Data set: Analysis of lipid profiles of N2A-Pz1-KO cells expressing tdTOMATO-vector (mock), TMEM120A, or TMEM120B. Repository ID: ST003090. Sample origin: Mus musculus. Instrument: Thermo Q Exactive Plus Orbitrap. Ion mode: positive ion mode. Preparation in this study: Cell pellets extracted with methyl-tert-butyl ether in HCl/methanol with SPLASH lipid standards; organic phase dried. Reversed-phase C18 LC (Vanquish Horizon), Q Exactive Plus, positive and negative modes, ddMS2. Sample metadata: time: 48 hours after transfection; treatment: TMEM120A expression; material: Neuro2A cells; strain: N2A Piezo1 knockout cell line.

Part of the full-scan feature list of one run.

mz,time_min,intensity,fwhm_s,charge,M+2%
544.358,8.41,1.5e5,8,1,-
630.426,8.41,1.3e5,4,-,-
328.247,8.41,9.2e4,10,-,-
526.277,8.42,5.1e5,25,1,-
460.326,8.42,1.1e5,15,-,-
400.247,8.42,8.8e4,15,-,-
697.318,8.42,8.2e4,8,-,-
368.291,8.43,2.5e5,15,-,-
354.276,8.43,2.0e5,17,-,-
393.267,8.43,1.6e5,16,-,-
301.292,8.43,1.4e5,7,-,-
436.316,8.43,1.3e5,7,-,-
303.272,8.43,1.3e5,19,-,-
558.374,8.43,1.0e5,9,-,-
337.273,8.43,8.3e4,10,-,-
603.292,8.44,6.9e5,12,1,10
314.341,8.44,2.8e5,11,-,-
629.422,8.44,2.7e5,10,-,-
643.284,8.44,2.5e5,11,-,-
324.250,8.44,2.4e5,15,-,-
440.357,8.44,2.2e5,12,-,-
444.307,8.44,1.8e5,7,1,-
326.377,8.44,1.6e5,10,-,-
471.271,8.44,1.1e5,6,-,-
475.283,8.44,8.5e4,12,-,-
623.308,8.44,8.4e4,16,-,-
576.409,8.44,8.3e4,8,-,-
638.329,8.45,3.6e5,16,1,-
314.146,8.45,1.6e5,6,-,-
480.307,8.45,8.4e4,4,-,-
782.449,8.45,8.0e4,5,-,-
305.159,8.46,1.4e5,13,-,-
414.263,8.46,7.8e4,17,-,-
392.263,8.46,7.0e5,17,-,-
465.206,8.46,3.2e5,16,1,-
472.339,8.46,2.0e5,10,-,-
374.305,8.46,1.7e5,12,-,-
597.302,8.46,1.3e5,16,-,-
352.247,8.46,1.3e5,17,-,-
399.329,8.46,1.3e5,15,-,-
371.326,8.46,1.1e5,10,-,-
315.344,8.46,9.9e4,11,-,-
331.208,8.46,9.0e4,9,-,-
621.323,8.46,8.5e4,10,-,-
361.002,8.46,7.9e4,8,-,-
738.462,8.47,6.8e5,9,1,17
380.278,8.47,5.6e5,19,-,-
622.306,8.47,2.9e5,10,-,-
661.354,8.47,2.3e5,12,1,-
446.310,8.47,1.2e5,15,-,-
644.287,8.47,9.1e4,18,-,-
300.289,8.48,3.1e5,11,-,-
514.277,8.48,8.3e4,6,-,-
420.294,8.49,5.9e5,16,1,-
313.143,8.49,5.2e5,14,-,-
546.281,8.49,3.8e5,11,1,-
421.231,8.49,3.2e5,14,-,-
475.161,8.49,1.8e5,6,-,-
497.143,8.49,1.0e5,5,-,-
532.383,8.49,9.4e4,11,-,-
401.175,8.49,9.0e4,12,-,-
380.300,8.49,7.5e4,12,-,-
759.391,8.49,7.4e4,6,-,-
570.281,8.50,6.9e5,16,1,-
396.331,8.50,3.1e5,11,-,-
419.274,8.50,2.3e5,15,1,-
381.282,8.50,1.6e5,11,-,-
451.334,8.50,1.4e5,14,-,-
386.211,8.50,9.1e4,9,-,-
334.331,8.50,8.0e4,7,-,-
375.308,8.50,7.6e4,4,-,-
522.282,8.51,4.3e5,11,1,-
324.216,8.51,2.8e5,21,-,-
405.185,8.51,2.0e5,16,-,-
551.280,8.51,1.7e5,31,-,-
576.410,8.51,8.4e4,4,-,-
477.162,8.51,8.0e4,12,-,-
574.276,8.52,1.9e5,29,-,-
450.260,8.52,1.6e5,17,-,-
488.359,8.52,1.2e5,11,-,-
781.445,8.52,1.0e5,11,-,-
398.325,8.53,4.9e5,14,-,-
344.225,8.53,2.0e5,12,-,-
374.343,8.53,1.5e5,9,-,-
335.124,8.53,1.1e5,14,-,-
465.350,8.53,9.6e4,7,-,-
476.357,8.53,7.5e4,16,-,-
424.268,8.53,7.3e4,5,-,-
360.289,8.53,1.4e5,21,-,-
302.144,8.54,1.6e5,19,-,-
470.314,8.55,2.6e5,13,-,-
367.266,8.55,2.0e5,17,-,-
389.111,8.55,1.4e5,10,-,-
343.189,8.55,7.7e4,9,-,-
579.292,8.57,1.3e5,12,-,-
371.162,8.58,9.3e4,13,-,-
386.325,8.58,8.1e4,16,-,-
332.315,8.59,1.5e5,16,-,-
556.441,8.60,2.4e5,11,-,-
310.234,8.60,8.3e4,10,-,-
600.467,8.62,9.3e4,14,-,-
419.315,8.62,8.2e4,10,-,-
820.597,8.62,7.5e4,15,-,-
349.180,8.63,9.8e4,8,-,-
305.247,8.63,9.5e4,25,-,-
309.282,8.64,2.2e5,9,-,-
336.274,8.64,1.3e5,15,-,-
322.273,8.64,1.3e5,20,-,-
776.571,8.65,1.3e5,14,1,-
361.183,8.65,1.2e5,25,-,-
556.296,8.65,8.4e4,5,-,-
550.276,8.66,6.1e5,34,-,-
426.260,8.66,4.4e5,13,1,-
302.305,8.66,1.1e5,13,-,-
595.284,8.66,8.0e4,9,-,-
557.444,8.66,7.3e4,16,-,-
443.355,8.67,1.3e5,15,-,-
678.477,8.67,1.2e5,13,-,-
573.302,8.68,4.2e5,12,1,-
722.503,8.68,8.5e4,11,-,-
572.297,8.69,4.5e5,13,-,-
555.292,8.69,2.8e5,11,-,-
592.321,8.69,1.4e5,18,-,-
512.415,8.70,3.3e5,14,1,-
732.545,8.70,2.5e5,13,1,-
305.268,8.70,1.4e5,21,-,-
442.352,8.71,4.9e5,15,-,-
322.294,8.72,2.5e5,20,-,-
518.323,8.72,2.0e5,18,-,-
363.288,8.72,1.6e5,9,1,-
635.455,8.72,8.4e4,9,-,-
498.281,8.73,3.6e5,11,1,-
576.292,8.73,2.0e5,28,-,-
657.321,8.73,7.6e4,9,-,-
311.257,8.74,2.9e5,15,1,-
553.295,8.74,9.8e4,19,-,-
402.357,8.75,2.6e5,11,-,-
634.451,8.75,1.9e5,13,-,-
655.314,8.77,6.8e5,12,1,-
688.519,8.77,2.8e5,15,1,-
356.351,8.77,2.8e5,19,-,-
672.341,8.78,2.2e5,12,1,13
468.388,8.78,3.7e5,15,1,-
356.279,8.78,1.3e5,16,-,-
552.292,8.79,3.1e5,34,-,-
608.263,8.79,8.1e4,21,-,-
342.336,8.79,7.3e4,15,-,-
548.297,8.80,3.1e5,17,1,-
522.258,8.80,2.9e5,17,1,-
485.286,8.80,2.0e5,11,-,-
590.425,8.81,3.4e5,12,1,-
360.362,8.81,9.7e4,10,-,-
467.276,8.81,8.3e4,11,-,-
497.332,8.82,1.0e5,14,-,-
350.289,8.82,8.6e4,25,-,-
339.289,8.83,5.3e5,19,-,-
644.493,8.83,3.7e5,13,1,10
623.318,8.85,3.4e5,18,-,-
477.280,8.85,3.3e5,21,-,-
577.383,8.85,2.6e5,14,1,-
616.344,8.85,2.1e5,12,1,-
317.208,8.85,2.1e5,14,1,-
340.292,8.85,1.3e5,18,-,-
640.344,8.85,1.2e5,19,-,-
363.227,8.85,1.2e5,7,-,-
375.237,8.85,7.8e4,10,-,-
555.376,8.86,7.7e4,11,-,-
312.252,8.87,7.0e5,13,1,-
605.307,8.87,2.7e5,12,1,-
624.321,8.87,1.3e5,17,-,-
339.195,8.87,1.0e5,10,-,-
424.362,8.88,3.9e5,15,1,-
547.403,8.88,1.7e5,11,1,-
340.284,8.88,1.0e5,12,-,-
598.334,8.88,1.0e5,23,-,-
410.347,8.88,7.8e4,14,-,-
903.545,8.88,7.8e4,9,-,-
614.482,8.89,8.5e4,15,-,-
380.254,8.89,8.5e4,10,-,-
506.196,8.89,7.4e4,11,-,-
570.375,8.90,1.5e5,12,1,-
532.279,8.90,9.3e4,11,-,-
386.151,8.91,1.4e5,10,-,-
583.313,8.91,1.0e5,12,-,-
414.182,8.91,8.5e4,12,-,-
546.399,8.91,4.8e5,12,-,-
600.467,8.91,4.3e5,16,1,-
498.258,8.91,1.1e5,18,-,-
470.245,8.92,4.2e5,12,-,-
454.328,8.92,2.7e5,13,-,-
480.271,8.92,1.8e5,12,1,-
496.240,8.92,1.7e5,20,1,-
434.266,8.92,9.3e4,13,-,-
456.229,8.93,4.8e5,12,-,-
505.355,8.93,2.4e5,13,-,-
363.227,8.93,1.3e5,6,-,-
312.325,8.93,9.9e4,14,-,-
391.106,8.93,8.3e4,11,-,-
329.210,8.94,1.8e5,16,1,-
425.214,8.95,4.6e5,13,1,-
556.287,8.95,4.4e5,12,1,-
329.159,8.95,2.6e5,13,1,-
476.321,8.95,1.3e5,13,-,-
380.336,8.96,2.4e5,15,1,-
358.240,8.96,1.1e5,14,-,-
448.290,8.97,2.2e5,13,-,-
740.433,8.97,1.2e5,25,-,-
420.258,8.97,8.7e4,12,-,-
304.284,8.97,8.1e4,15,-,-
504.305,8.97,2.9e5,10,-,-
834.613,8.97,1.2e5,13,1,-
556.441,8.98,4.8e5,15,1,-
570.456,8.98,2.2e5,17,-,-
512.306,8.98,1.7e5,11,-,-
366.321,8.98,1.3e5,11,-,-
402.348,8.98,1.1e5,10,-,-
533.284,8.98,8.9e4,11,1,-
518.346,8.98,7.7e4,9,-,-
493.292,8.99,2.2e5,13,-,-
528.365,9.00,1.2e5,10,-,-
429.280,9.00,7.7e4,16,-,-
511.302,9.01,6.4e5,12,-,-
502.373,9.01,4.6e5,13,-,-
411.250,9.01,2.3e5,17,-,-
426.323,9.01,8.8e4,9,-,-
559.323,9.01,7.6e4,10,-,-
622.407,9.02,2.1e5,20,-,-
433.232,9.02,1.4e5,13,-,-
365.304,9.02,1.3e5,15,-,-
346.331,9.04,3.8e5,16,-,-
428.276,9.04,3.5e5,16,-,-
424.341,9.04,1.2e5,16,1,-
428.373,9.04,1.2e5,12,-,-
505.309,9.04,8.2e4,10,-,-
313.273,9.05,3.8e5,22,1,-
790.587,9.05,2.1e5,13,1,-
512.415,9.06,5.0e5,16,1,-
724.438,9.06,2.9e5,25,-,-
574.313,9.06,2.3e5,13,1,-
503.376,9.06,1.5e5,14,-,-
347.334,9.07,1.0e5,15,-,-
313.154,9.07,1.0e5,12,-,-
365.227,9.07,7.5e4,12,-,-
458.347,9.08,4.7e5,11,1,-
953.561,9.08,9.6e4,6,1,-
623.410,9.08,8.1e4,17,-,-
526.430,9.09,3.9e5,17,-,-
590.320,9.09,3.2e5,14,-,-
332.279,9.09,2.7e5,15,1,-
361.273,9.09,2.5e5,12,1,-
337.273,9.09,2.2e5,15,1,-
310.206,9.09,1.3e5,13,-,-
353.265,9.09,1.1e5,15,-,-
387.402,9.10,1.5e5,11,-,-
318.263,9.10,1.2e5,16,-,-
345.226,9.10,1.1e5,11,-,-
374.326,9.10,2.0e5,14,1,-
336.310,9.10,1.9e5,17,1,-
440.276,9.10,7.7e4,8,-,-
319.284,9.10,7.3e4,18,-,-
566.321,9.11,7.1e5,15,1,-
527.434,9.11,1.2e5,15,-,-
406.388,9.11,9.1e4,18,-,-
309.203,9.12,6.9e5,13,-,-
323.218,9.12,3.9e5,12,-,-
746.561,9.12,3.7e5,13,1,-
383.330,9.12,1.7e5,12,-,-
429.263,9.12,1.2e5,20,1,-
591.324,9.12,1.0e5,13,-,-
331.284,9.12,8.9e4,13,-,-
386.398,9.13,4.8e5,12,-,-
455.349,9.13,3.6e5,11,-,-
301.237,9.14,2.8e5,15,-,-
388.341,9.14,9.5e4,15,-,-
346.294,9.15,1.1e5,11,-,-
482.404,9.16,4.2e5,19,1,-
310.237,9.16,2.5e5,13,1,-
585.339,9.16,1.7e5,10,-,-
301.216,9.16,1.2e5,15,-,-
578.308,9.16,1.2e5,24,-,-
702.535,9.17,5.5e5,15,1,-
456.352,9.17,1.2e5,7,-,-
319.190,9.17,1.7e5,11,-,-
642.360,9.17,8.4e4,20,-,-
625.334,9.18,3.2e5,17,1,-
607.323,9.18,2.8e5,11,1,-
311.294,9.18,1.4e5,13,-,-
323.255,9.18,1.3e5,14,-,-
324.222,9.18,8.2e4,11,-,-
469.392,9.19,1.3e5,18,-,-
343.375,9.20,1.6e5,11,-,-
471.248,9.20,1.2e5,14,-,-
603.412,9.20,8.7e4,10,-,-
648.422,9.21,2.6e5,21,1,-
414.320,9.21,2.4e5,13,1,-
1025.558,9.21,9.6e4,10,-,-
463.130,9.21,8.5e4,11,-,-
468.389,9.22,5.2e5,17,-,-
427.360,9.22,4.7e5,13,-,-
530.321,9.22,2.7e5,9,-,-
457.232,9.22,1.5e5,10,1,-
522.335,9.22,1.2e5,6,-,-
1003.577,9.23,3.4e5,8,1,-
979.576,9.23,3.1e5,9,1,20
437.265,9.23,2.9e5,17,1,-
334.294,9.23,1.6e5,12,-,-
1027.576,9.23,1.3e5,8,1,-
556.211,9.23,1.3e5,14,-,-
554.286,9.23,8.2e4,13,-,-
419.275,9.23,7.9e4,12,-,-
342.372,9.23,5.4e5,12,-,-
530.287,9.23,3.7e5,11,-,-
480.344,9.23,2.1e5,16,1,-
328.320,9.23,1.3e5,17,-,-
1001.559,9.23,1.2e5,5,1,-
596.355,9.23,1.1e5,7,1,-
540.248,9.23,1.0e5,12,-,-
506.287,9.24,2.4e5,11,-,-
550.313,9.24,1.9e5,17,1,-
955.576,9.24,1.0e5,9,-,-
658.508,9.25,7.2e5,12,1,9
376.341,9.25,3.2e5,13,1,-
394.243,9.25,3.1e5,29,-,-
439.382,9.25,1.2e5,18,-,-
390.357,9.25,7.8e4,11,-,-
444.367,9.26,3.3e5,13,-,-
312.362,9.26,3.0e5,12,1,-
610.370,9.26,2.5e5,9,1,-
725.441,9.26,1.4e5,24,-,-
484.281,9.26,1.2e5,2,-,-
531.290,9.26,1.1e5,12,-,-
311.218,9.27,2.5e5,13,-,-
546.256,9.27,2.5e5,20,-,-
436.281,9.27,1.3e5,11,-,-
632.352,9.27,8.4e4,5,-,-
402.374,9.28,2.5e5,12,1,-
715.365,9.28,1.7e5,12,1,-
343.189,9.28,1.1e5,10,-,-
460.281,9.28,9.6e4,10,-,-
344.315,9.28,9.5e4,14,-,-
646.368,9.28,8.9e4,9,-,-
362.326,9.28,7.6e4,11,-,-
438.378,9.29,3.8e5,18,-,-
554.308,9.29,2.2e5,28,-,-
440.372,9.29,9.5e4,11,-,-
397.290,9.29,8.2e4,12,-,-
624.386,9.29,3.5e5,11,1,-
580.360,9.29,1.8e5,17,1,-
419.255,9.29,1.6e5,17,-,-
445.371,9.29,9.6e4,18,-,-
377.325,9.29,7.9e4,15,-,-
522.378,9.29,7.5e4,5,-,-
490.292,9.31,3.8e5,20,1,-
574.452,9.31,2.7e5,12,-,-
547.259,9.31,7.8e4,20,-,-
614.482,9.32,7.5e5,15,1,-
370.294,9.32,2.7e5,12,-,-
330.299,9.32,1.8e5,15,1,-
509.330,9.32,1.5e5,7,1,-
488.274,9.32,1.2e5,9,-,-
399.198,9.32,1.1e5,11,-,-
424.362,9.33,4.6e5,18,1,-
339.250,9.33,9.3e4,12,-,-
307.223,9.34,9.1e4,15,-,-
395.355,9.34,8.3e4,12,-,-
399.357,9.34,8.2e4,10,-,-
321.239,9.35,2.0e5,10,1,-
588.468,9.35,1.9e5,10,-,-
338.232,9.35,1.9e5,11,1,-
331.223,9.35,1.2e5,15,-,-
575.456,9.35,9.5e4,10,-,-
408.310,9.35,7.7e4,7,-,-
592.336,9.36,3.0e5,11,1,-
372.346,9.38,2.2e5,23,1,-
699.370,9.38,2.1e5,12,1,-
398.274,9.38,2.1e5,16,-,-
716.396,9.38,8.7e4,9,-,-
326.268,9.39,5.0e5,14,1,-
321.205,9.39,1.3e5,11,-,-
595.379,9.39,1.3e5,14,-,-
1021.620,9.39,7.3e4,16,-,-
394.352,9.40,3.0e5,18,-,-
524.334,9.40,1.0e5,8,-,-
603.298,9.40,1.0e5,10,-,-
991.670,9.41,3.1e5,5,1,-
314.341,9.41,2.7e5,11,1,-
600.323,9.41,1.5e5,11,-,-
414.357,9.41,1.3e5,16,-,-
973.623,9.41,7.4e4,7,-,-
464.430,9.42,1.0e5,13,-,-
354.299,9.42,8.0e4,16,-,-
768.464,9.42,7.6e4,15,-,-
492.323,9.42,6.6e5,11,1,-
1017.686,9.42,4.0e5,5,1,-
341.304,9.42,3.0e5,21,1,-
372.216,9.42,1.8e5,12,1,-
1013.652,9.42,1.5e5,5,1,-
554.392,9.42,1.1e5,7,1,-
497.279,9.42,9.9e4,12,-,-
355.281,9.42,9.6e4,8,-,-
